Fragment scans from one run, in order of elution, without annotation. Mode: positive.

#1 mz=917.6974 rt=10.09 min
88.1129 [20], 89.1160 [3], 576.5296 [1], 601.5218 [2], 602.5298 [5], 604.5412 [3]
604.5547 [2], 606.5435 [2], 900.7667 [2], 917.6971 [100]

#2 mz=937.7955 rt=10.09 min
59.0632 [4], 638.5007 [1], 852.7080 [12], 852.7491 [1], 877.6914 [1], 877.7277 [1]
934.7711 [4], 937.7892 [100]

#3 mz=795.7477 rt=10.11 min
495.4429 [44], 496.4441 [71], 521.4572 [55], 522.4608 [100], 523.4730 [26], 524.4755 [42]
549.4902 [27], 550.4908 [51], 552.5086 [25], 578.5240 [59]

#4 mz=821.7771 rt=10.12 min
521.4578 [23], 522.4609 [37], 523.4727 [49], 524.4766 [88], 547.4734 [47], 548.4767 [100]
550.4927 [26], 575.5045 [38], 576.5082 [85], 604.5394 [17]

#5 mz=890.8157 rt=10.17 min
88.1137 [9], 264.2701 [2], 575.5043 [4], 577.5240 [8], 579.5335 [30], 603.5270 [4]
872.8308 [3], 873.7187 [2], 873.7559 [5], 890.8089 [100]

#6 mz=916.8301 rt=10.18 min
88.1137 [19], 577.5129 [1], 601.5143 [2], 603.5381 [3], 605.5475 [13], 612.5941 [1]
617.5062 [1], 899.7440 [1], 899.7739 [2], 916.8284 [100]

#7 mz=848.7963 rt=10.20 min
549.4865 [73], 550.4913 [8], 551.5029 [32], 552.5060 [12], 553.5082 [11], 574.4905 [20]
575.5019 [100], 577.5167 [45], 603.5330 [23], 831.7382 [10]

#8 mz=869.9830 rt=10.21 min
88.1136 [25], 184.0681 [18], 250.2541 [21], 265.2664 [25], 572.4610 [43], 575.4857 [32]
575.5004 [59], 588.6003 [22], 603.5069 [44], 782.5714 [100]

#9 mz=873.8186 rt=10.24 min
573.4875 [29], 574.4913 [55], 575.5031 [55], 576.5058 [90], 577.5187 [42], 578.5212 [76]
599.5027 [49], 600.5063 [100], 602.5218 [20], 856.7463 [59]

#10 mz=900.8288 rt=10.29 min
577.5161 [8], 578.5218 [12], 579.5258 [10], 599.5015 [8], 600.5071 [10], 601.5181 [100]
602.5210 [8], 603.5338 [57], 627.5250 [9], 883.7708 [27]

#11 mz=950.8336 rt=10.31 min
601.5187 [75], 603.5327 [47], 604.5387 [60], 605.5439 [49], 629.5451 [15], 649.5124 [17]
651.5333 [100], 653.5487 [68], 677.5527 [13], 933.7871 [99]

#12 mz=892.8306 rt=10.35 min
88.1133 [20], 323.1058 [2], 575.3827 [2], 577.5195 [4], 579.5328 [3], 605.5518 [3]
614.6256 [2], 827.6838 [4], 857.6927 [1], 892.8275 [100]

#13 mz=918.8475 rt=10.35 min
88.1134 [23], 612.8838 [8], 613.8915 [100], 614.8948 [36], 918.8461 [84]

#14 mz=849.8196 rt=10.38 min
549.4870 [14], 550.4910 [25], 551.5037 [28], 552.5074 [51], 575.5039 [52], 576.5072 [100]
577.5196 [7], 578.5229 [19], 604.5391 [8]

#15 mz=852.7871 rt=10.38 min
551.4953 [14], 552.5035 [14], 553.5124 [20], 554.5195 [8], 555.5094 [5], 576.5020 [11]
577.5067 [12], 578.5163 [38], 579.5240 [32], 852.7816 [100]

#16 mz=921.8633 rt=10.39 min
102.1294 [14], 575.5039 [42], 577.5198 [38], 601.5208 [36], 603.5342 [14], 614.8957 [61]
615.9020 [100], 616.9020 [99], 617.8965 [17], 921.8621 [90]

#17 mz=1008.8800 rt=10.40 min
88.1155 [2], 101.1178 [1], 102.1282 [18], 601.5034 [5], 603.5163 [2], 1008.8868 [100]

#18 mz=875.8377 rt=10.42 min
574.4912 [6], 575.5035 [59], 576.5063 [89], 577.5183 [56], 578.5214 [88], 601.5184 [58]
602.5219 [100], 603.5356 [6], 604.5374 [12], 858.7635 [24]

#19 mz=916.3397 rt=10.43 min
610.8699 [5], 611.8792 [50], 612.8849 [45], 613.8901 [18], 916.3400 [100]

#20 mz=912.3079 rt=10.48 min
591.5364 [100], 603.5289 [32], 605.5576 [25], 609.8630 [28], 611.8896 [26], 627.5318 [24]
894.8488 [40], 894.8741 [29], 895.7783 [31], 912.3146 [86]

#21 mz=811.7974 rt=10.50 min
184.0735 [8], 185.0781 [1], 552.5045 [2], 627.6500 [1], 672.6584 [3], 738.7026 [6]
738.7511 [1], 811.8005 [100]

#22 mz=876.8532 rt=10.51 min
575.5035 [6], 577.5172 [100], 579.5321 [5], 603.5330 [78], 859.7767 [6]

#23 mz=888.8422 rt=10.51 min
575.5031 [12], 577.5169 [6], 587.5013 [8], 589.5177 [100], 591.5336 [86], 601.5176 [79]
603.5339 [25], 615.5321 [16], 871.7701 [16]

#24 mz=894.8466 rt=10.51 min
88.1130 [25], 894.8450 [100]

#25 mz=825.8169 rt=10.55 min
523.4737 [8], 524.4750 [13], 551.5021 [49], 552.5067 [100], 579.5390 [5], 580.5406 [12]

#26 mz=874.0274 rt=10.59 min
574.4805 [13], 575.5037 [37], 576.5041 [100], 578.5209 [18], 599.5051 [24], 600.5089 [35]
601.5168 [11], 603.5395 [11], 786.6110 [19], 856.7452 [46]

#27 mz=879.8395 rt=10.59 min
576.5075 [9], 577.5148 [28], 578.5229 [66], 579.5270 [100], 580.5306 [78], 581.5428 [13]
582.5460 [10], 604.5391 [32], 605.5430 [69], 606.5466 [60]

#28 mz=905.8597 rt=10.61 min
602.5216 [15], 603.5285 [38], 604.5359 [73], 605.5421 [100], 606.5464 [87], 607.5569 [24]
608.5599 [19], 631.5585 [5], 888.7981 [13]

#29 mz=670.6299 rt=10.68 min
135.1142 [8], 163.1391 [5], 175.1449 [8], 259.2457 [6], 369.3490 [11], 370.3573 [59]
371.3586 [100], 372.3610 [89], 373.3743 [21], 670.6306 [47]

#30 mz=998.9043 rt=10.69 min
88.1138 [11], 100.1101 [1], 184.0743 [1], 998.9064 [100]

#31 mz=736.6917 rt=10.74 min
88.1134 [88], 179.0066 [8], 184.0719 [7], 369.3523 [7], 431.2856 [7], 701.5735 [43]
719.5363 [9], 719.5999 [6], 719.7316 [6], 736.6889 [100]

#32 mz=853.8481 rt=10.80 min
551.5024 [10], 552.5070 [16], 579.5352 [13], 580.5382 [29], 608.5742 [1], 780.7614 [3]
853.8374 [100]

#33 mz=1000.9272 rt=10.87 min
88.1131 [15], 100.1170 [1], 102.1289 [1], 369.3560 [1], 579.5417 [3], 866.7921 [1]
871.7733 [2], 1000.9248 [100]

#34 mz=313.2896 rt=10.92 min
91.0566 [97], 102.1305 [10], 121.0278 [7], 149.0249 [100], 183.1008 [5], 183.1133 [8]
184.1112 [11], 205.0840 [42], 313.2880 [34]

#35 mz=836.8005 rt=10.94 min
184.0750 [14], 535.5102 [7], 537.5241 [58], 563.5368 [100], 565.5610 [10], 577.5048 [15]
577.5304 [7], 777.5920 [9], 819.7791 [18], 836.8096 [64]

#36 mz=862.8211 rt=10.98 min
561.5261 [7], 563.5376 [51], 565.5562 [51], 575.5048 [15], 577.5197 [14], 589.5562 [77]
591.5721 [10], 603.5406 [8], 845.7881 [10], 862.8195 [100]

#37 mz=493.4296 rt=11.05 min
102.1280 [100], 103.1316 [28]

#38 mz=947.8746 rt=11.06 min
578.5207 [5], 591.5163 [2], 646.5829 [2], 647.5951 [4], 648.5982 [11], 650.6053 [2]
660.6038 [3], 673.6194 [2], 674.6086 [3], 947.8665 [100]

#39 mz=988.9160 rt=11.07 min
100.1120 [6], 603.5179 [4], 624.4962 [5], 988.9188 [100]

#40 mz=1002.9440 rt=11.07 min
88.1150 [12], 901.8065 [17], 1002.9415 [100]

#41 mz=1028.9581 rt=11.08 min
88.0787 [1], 88.1134 [11], 634.9448 [1], 635.9343 [1], 760.0251 [2], 1028.9570 [100]

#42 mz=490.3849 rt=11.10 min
55.0606 [4], 88.1127 [22], 100.1147 [62], 102.1299 [6], 370.3583 [61], 473.3498 [16]
490.3897 [100]

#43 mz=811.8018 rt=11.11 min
184.0736 [12], 185.0750 [1], 672.6446 [1], 738.6972 [2], 738.7245 [5], 751.5847 [1]
751.6055 [1], 752.5219 [1], 809.2388 [1], 811.7998 [100]

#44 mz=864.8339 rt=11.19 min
563.5439 [15], 565.5530 [85], 577.5239 [15], 579.5174 [6], 591.5253 [10], 591.5717 [94]
593.5859 [10], 847.8007 [8], 847.8292 [11], 864.8395 [100]

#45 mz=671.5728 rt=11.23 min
147.1172 [2], 257.2386 [2], 274.2722 [2], 303.2251 [7], 369.3552 [35], 370.3555 [46]
371.3608 [2], 671.5714 [100]

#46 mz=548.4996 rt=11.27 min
88.1108 [18], 102.1295 [15], 149.0584 [28], 167.0707 [18], 317.0968 [13], 419.3493 [32]
419.3721 [15], 475.4127 [81], 531.4603 [14], 548.4964 [100]

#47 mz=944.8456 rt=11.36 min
369.3539 [7], 603.5332 [4], 623.5770 [21], 645.5655 [5], 645.6230 [7], 647.5836 [32]
647.6382 [4], 671.6202 [5], 671.6494 [4], 944.8387 [100]

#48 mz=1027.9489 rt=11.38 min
59.0625 [21], 715.3925 [39], 728.6511 [19], 729.6687 [39], 730.6908 [49], 942.8184 [22]
967.8002 [11], 967.8529 [11], 1027.9636 [100]

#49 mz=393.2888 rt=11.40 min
149.0231 [100], 150.0264 [79], 151.0287 [52], 167.0322 [16], 168.0360 [14], 169.0380 [17]
297.9152 [21], 311.1391 [16], 315.9317 [14], 332.9501 [18]

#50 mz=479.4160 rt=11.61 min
88.1133 [100], 89.1172 [26]

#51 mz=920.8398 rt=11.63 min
369.3521 [19], 551.5195 [7], 621.6198 [12], 623.5756 [73], 647.5779 [21], 647.6378 [18]
776.6003 [8], 779.6139 [9], 835.6486 [11], 920.8420 [100]

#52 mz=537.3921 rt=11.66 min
281.0520 [7], 282.0561 [7], 326.9607 [3], 416.0349 [3], 474.1769 [3], 477.2041 [5]
504.1039 [4], 520.1464 [6], 535.7009 [3], 537.3980 [100]

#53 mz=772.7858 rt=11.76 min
184.0734 [52], 298.2786 [5], 475.5239 [32], 492.5567 [6], 571.6210 [4], 675.5049 [5]
755.7675 [72], 772.7888 [100]

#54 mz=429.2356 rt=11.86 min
102.1286 [7], 103.1306 [2], 165.0923 [20], 205.1190 [3], 308.9557 [4], 341.0157 [4]
346.9935 [5], 368.9728 [1], 376.9305 [3], 429.2401 [100]

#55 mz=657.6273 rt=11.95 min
281.0151 [5], 282.0221 [3], 309.0466 [7], 310.0477 [10], 440.3826 [12], 550.2888 [5]
592.3774 [30], 622.4224 [13], 640.4351 [9], 657.6277 [100]

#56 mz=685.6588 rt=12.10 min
123.1155 [1], 317.2080 [8], 439.3859 [3], 440.3859 [4], 467.4103 [5], 468.4135 [6]
468.4373 [3], 496.4445 [2], 685.6602 [100]

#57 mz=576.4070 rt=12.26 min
102.1276 [6], 277.2112 [2], 516.1888 [10], 559.3813 [18], 576.4142 [100]

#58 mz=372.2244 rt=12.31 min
73.0316 [6], 88.1116 [11], 89.0615 [4], 128.9520 [5], 133.0850 [7], 177.1135 [7]
327.2029 [44], 355.1082 [72], 355.1941 [65], 372.2220 [100]

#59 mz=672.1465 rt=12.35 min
123.1128 [1], 304.2314 [3], 441.3394 [1], 467.3726 [2], 489.8314 [2], 491.9140 [1]
515.9463 [1], 635.5931 [1], 635.6109 [4], 672.1448 [100]

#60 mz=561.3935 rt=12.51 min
501.1223 [3], 544.1260 [14], 561.3853 [100]

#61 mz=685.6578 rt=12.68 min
295.1544 [2], 440.3864 [3], 467.4074 [1], 468.4135 [6], 649.1234 [1], 685.6600 [100]

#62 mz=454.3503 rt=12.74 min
88.1132 [11], 237.0100 [8], 263.0180 [9], 413.2666 [100], 454.3537 [24]

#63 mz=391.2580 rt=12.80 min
149.0236 [100], 167.0344 [15], 261.1490 [4], 279.1597 [13]

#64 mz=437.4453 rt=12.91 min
88.1144 [58], 102.1274 [4], 149.0219 [19], 256.9660 [42], 350.3364 [10], 377.1989 [74]
377.2483 [28], 392.2913 [32], 420.3197 [7], 437.4432 [100]

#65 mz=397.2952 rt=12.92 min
88.1152 [44], 232.9592 [8], 239.0934 [8], 276.9500 [22], 336.9657 [34], 336.9735 [29]
337.0096 [48], 338.9634 [34], 378.9291 [31], 397.2968 [100]

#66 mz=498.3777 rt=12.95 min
88.1119 [55], 344.9301 [40], 344.9534 [24], 372.9750 [100], 385.0046 [25], 403.0153 [24]
413.2580 [58], 413.2730 [42], 456.0980 [27], 463.1119 [34]

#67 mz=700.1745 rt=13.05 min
123.1139 [2], 601.5174 [2], 602.5166 [2], 663.1248 [2], 663.6410 [1], 700.1767 [100]

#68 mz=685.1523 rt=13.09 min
341.0161 [43], 429.0950 [24], 439.3756 [67], 467.4011 [100], 468.4074 [13], 536.9446 [40]
562.8115 [41], 580.8833 [56], 624.9662 [58]

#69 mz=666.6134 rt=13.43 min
184.0741 [6], 369.3519 [100], 631.5421 [5], 666.6160 [45]

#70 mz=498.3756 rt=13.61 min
88.1144 [25], 263.0485 [5], 344.9451 [17], 372.9741 [70], 413.2656 [100], 437.9917 [6]

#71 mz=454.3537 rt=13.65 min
88.1125 [8], 237.0088 [6], 263.0176 [14], 301.1360 [7], 413.2698 [100]

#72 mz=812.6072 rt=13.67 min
184.0735 [13], 185.0776 [1], 627.5250 [1], 627.5430 [1], 699.2709 [5], 750.7002 [1]
752.1375 [1], 752.3969 [2], 759.3701 [2], 812.6136 [100]

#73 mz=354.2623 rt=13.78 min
88.1128 [30], 102.1309 [6], 186.9989 [9], 222.9181 [8], 233.9188 [7], 268.9942 [20]
293.9509 [9], 293.9944 [10], 312.1960 [10], 354.2666 [100]

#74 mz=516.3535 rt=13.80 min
121.0636 [3], 165.0948 [2], 233.1856 [3], 277.2067 [2], 277.2209 [3], 359.2063 [13]
438.2087 [4], 456.1752 [3], 471.3369 [11], 516.3530 [100]

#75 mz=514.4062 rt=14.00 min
88.1140 [17], 102.1304 [2], 413.2696 [15], 514.4120 [100]

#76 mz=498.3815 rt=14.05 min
88.1138 [39], 316.9088 [8], 344.9442 [9], 372.9729 [85], 378.0354 [8], 385.0093 [9]
411.2139 [11], 413.2084 [11], 413.2671 [100], 438.1042 [11]

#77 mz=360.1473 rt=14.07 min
105.0329 [29], 127.0382 [74], 145.0489 [67], 163.0709 [100], 272.0517 [37], 277.9489 [42]
299.8611 [39], 300.0162 [29], 325.1090 [30], 360.1438 [32]

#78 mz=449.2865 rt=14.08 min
59.0620 [13], 121.0046 [1], 183.0076 [2], 344.9581 [1], 360.9706 [2], 388.9565 [1]
430.9180 [2], 449.2878 [100]

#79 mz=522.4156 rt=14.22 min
88.1138 [13], 102.1292 [4], 132.1375 [100], 145.0501 [9], 163.0588 [18], 184.0751 [11]
289.0939 [7], 325.1136 [43], 505.1801 [11], 522.4093 [34]

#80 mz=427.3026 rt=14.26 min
88.1154 [11], 104.9907 [4], 180.9779 [6], 262.9835 [100], 315.1832 [15], 322.9716 [8]
323.0338 [10], 339.0337 [10], 344.9807 [91], 366.9665 [8]

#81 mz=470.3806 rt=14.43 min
88.1139 [27], 385.1714 [4], 470.3835 [100]

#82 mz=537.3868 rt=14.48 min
147.0635 [2], 281.0516 [5], 282.0521 [6], 416.0362 [4], 459.1924 [3], 477.1978 [7]
504.1080 [3], 520.1340 [1], 520.1492 [3], 537.3944 [100]

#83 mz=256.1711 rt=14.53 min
89.0615 [6], 105.0345 [14], 127.0869 [19], 133.0864 [12], 154.9787 [11], 163.0747 [37]
195.9555 [26], 214.1564 [7], 239.1479 [100]

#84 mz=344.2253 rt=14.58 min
98.9850 [48], 174.9924 [30], 215.0241 [6], 251.0001 [30], 327.0089 [71], 327.0801 [100]
327.2010 [17], 344.2285 [17]

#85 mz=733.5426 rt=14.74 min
184.0705 [2], 733.5499 [100]

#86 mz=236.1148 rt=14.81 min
98.9736 [17], 116.9242 [15], 133.9668 [16], 158.0116 [25], 159.0652 [100], 180.1085 [7]
194.0939 [47], 201.1183 [38], 219.1178 [20], 236.1108 [49]

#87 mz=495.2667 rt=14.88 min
413.2669 [100], 495.2709 [20]

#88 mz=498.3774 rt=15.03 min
88.1134 [27], 372.9737 [52], 413.2671 [89], 463.1153 [8], 498.3842 [100]

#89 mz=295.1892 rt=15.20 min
174.9980 [7], 175.0129 [7], 211.1109 [7], 216.8905 [10], 221.1140 [22], 234.9037 [22]
235.0696 [8], 239.1250 [8], 276.8960 [11], 295.1890 [100]

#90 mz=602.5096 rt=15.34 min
88.1131 [45], 133.0829 [3], 212.1198 [16], 525.2218 [12], 602.5118 [100]

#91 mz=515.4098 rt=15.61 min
88.1126 [6], 143.0185 [7], 329.2142 [12], 455.2173 [6], 455.2371 [3], 515.4145 [100]

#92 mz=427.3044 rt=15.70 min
88.1132 [13], 104.9930 [8], 185.1185 [10], 262.9810 [54], 323.0203 [26], 344.9850 [100]
366.9657 [12], 427.3031 [5]

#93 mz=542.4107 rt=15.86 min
88.1124 [19], 196.9784 [2], 222.9930 [6], 225.0066 [14], 235.0343 [2], 253.0337 [6]
457.2296 [5], 507.3353 [35], 525.3491 [4], 542.4066 [100]

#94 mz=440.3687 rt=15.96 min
88.1139 [43], 102.1280 [19], 198.9890 [6], 256.9634 [29], 259.9420 [100], 319.9971 [20]
380.0130 [26]

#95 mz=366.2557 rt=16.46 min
88.1133 [44], 201.0469 [15], 263.0211 [5], 279.0932 [100], 366.2602 [15]

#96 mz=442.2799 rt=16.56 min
88.1145 [66], 102.1266 [80], 105.0305 [18], 107.9654 [18], 313.1265 [31], 357.1444 [100]
381.9344 [69], 381.9924 [34]

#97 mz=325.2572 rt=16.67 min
88.1128 [100], 127.0916 [8], 220.9687 [11], 223.9754 [8], 238.1569 [20], 264.9830 [31]
264.9999 [12], 265.9600 [9], 283.1650 [27], 325.2611 [70]

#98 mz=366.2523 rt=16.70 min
88.1127 [39], 201.0457 [14], 203.0521 [5], 279.0935 [100], 349.2700 [5], 366.2568 [14]

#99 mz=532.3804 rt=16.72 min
143.0162 [12], 277.2217 [6], 329.2155 [20], 403.2359 [4], 472.0848 [8], 472.1859 [6]
515.4136 [100], 532.3876 [72]

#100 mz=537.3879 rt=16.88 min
281.0485 [4], 282.0520 [6], 416.0439 [2], 477.1146 [1], 477.2179 [1], 504.0994 [1]
504.1184 [3], 520.1384 [3], 520.1575 [1], 537.3931 [100]

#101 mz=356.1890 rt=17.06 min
128.9527 [15], 133.0848 [20], 165.0905 [16], 227.1273 [77], 242.9241 [16], 283.1748 [27]
295.9367 [31], 311.1693 [22], 339.2471 [15], 356.1940 [100]

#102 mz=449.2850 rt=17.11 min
59.0629 [16], 102.1308 [1], 328.9424 [1], 344.9433 [2], 344.9617 [1], 388.9436 [1]
388.9631 [1], 449.2861 [100]

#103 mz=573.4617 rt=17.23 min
59.0629 [14], 413.2711 [9], 415.2789 [18], 453.1800 [13], 513.2340 [3], 573.4637 [100]

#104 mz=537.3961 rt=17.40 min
281.0536 [5], 282.0495 [9], 415.0315 [2], 416.0514 [1], 477.2024 [2], 504.1101 [6]
537.3943 [100]

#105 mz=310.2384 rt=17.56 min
88.1138 [60], 107.9668 [22], 141.0668 [11], 181.0841 [24], 181.0924 [16], 209.1668 [17]
225.2022 [11], 249.9912 [11], 265.9952 [19], 293.1725 [100]

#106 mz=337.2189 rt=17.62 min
186.9950 [33], 216.9435 [100], 232.9569 [96], 254.1651 [54], 276.9560 [56], 276.9786 [32]
276.9991 [89], 279.0977 [57], 292.9984 [33], 300.8864 [34]

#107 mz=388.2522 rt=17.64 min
102.1301 [67], 129.0607 [34], 327.8828 [40], 327.9035 [67], 327.9576 [60], 328.0108 [47]
371.2216 [68], 371.2389 [93], 371.3181 [100], 388.2509 [95]

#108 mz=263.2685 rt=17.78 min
82.9986 [39], 101.0094 [55], 104.9921 [52], 132.1377 [31], 143.0179 [30], 143.0553 [100]
180.9765 [8], 203.0737 [24], 203.1126 [79], 263.2678 [12]

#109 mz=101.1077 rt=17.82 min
55.0620 [5], 56.0585 [11], 56.0641 [10], 59.0644 [31], 84.0921 [36], 101.1105 [100]

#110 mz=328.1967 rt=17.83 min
88.1168 [33], 98.9829 [32], 133.0805 [14], 153.0639 [15], 174.9911 [16], 250.9931 [13]
252.0033 [90], 283.1756 [100], 311.1668 [68], 311.1850 [15]

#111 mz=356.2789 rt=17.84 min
73.0345 [8], 121.0639 [15], 133.0837 [17], 177.1101 [11], 227.1284 [100], 271.0749 [13]
283.1570 [14], 283.1766 [41], 311.1750 [9], 339.2464 [10]

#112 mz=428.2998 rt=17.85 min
57.0774 [2], 88.1143 [6], 88.1215 [2], 100.1147 [4], 102.1308 [14], 121.0661 [11]
271.1537 [32], 299.1443 [14], 367.9929 [2], 428.2974 [100]

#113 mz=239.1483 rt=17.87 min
84.0841 [65], 105.0316 [73], 155.0435 [30], 197.0962 [100]

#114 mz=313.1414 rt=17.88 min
91.0550 [51], 149.0234 [100], 239.0604 [4]

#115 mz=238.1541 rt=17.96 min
88.1196 [16], 98.9751 [5], 154.0931 [25], 175.0927 [26], 196.1436 [42], 238.1575 [100]

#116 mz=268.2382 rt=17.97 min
73.0302 [39], 143.1553 [100], 149.0183 [17], 151.0926 [21], 205.1041 [20], 209.1621 [84]
223.1197 [55], 251.1115 [54], 251.1821 [33], 268.2366 [96]

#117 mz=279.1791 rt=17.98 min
98.9761 [100], 149.0238 [4], 158.9961 [52], 159.0327 [61], 201.0477 [11], 219.0185 [4]
219.0534 [23], 219.0913 [18]

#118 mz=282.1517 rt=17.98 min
73.0275 [35], 87.0422 [4], 101.9857 [13], 134.9045 [10], 162.0075 [14], 219.1233 [61]
282.1513 [100]

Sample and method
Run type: pooled QC
Method: QTOF positive mode
Dataset: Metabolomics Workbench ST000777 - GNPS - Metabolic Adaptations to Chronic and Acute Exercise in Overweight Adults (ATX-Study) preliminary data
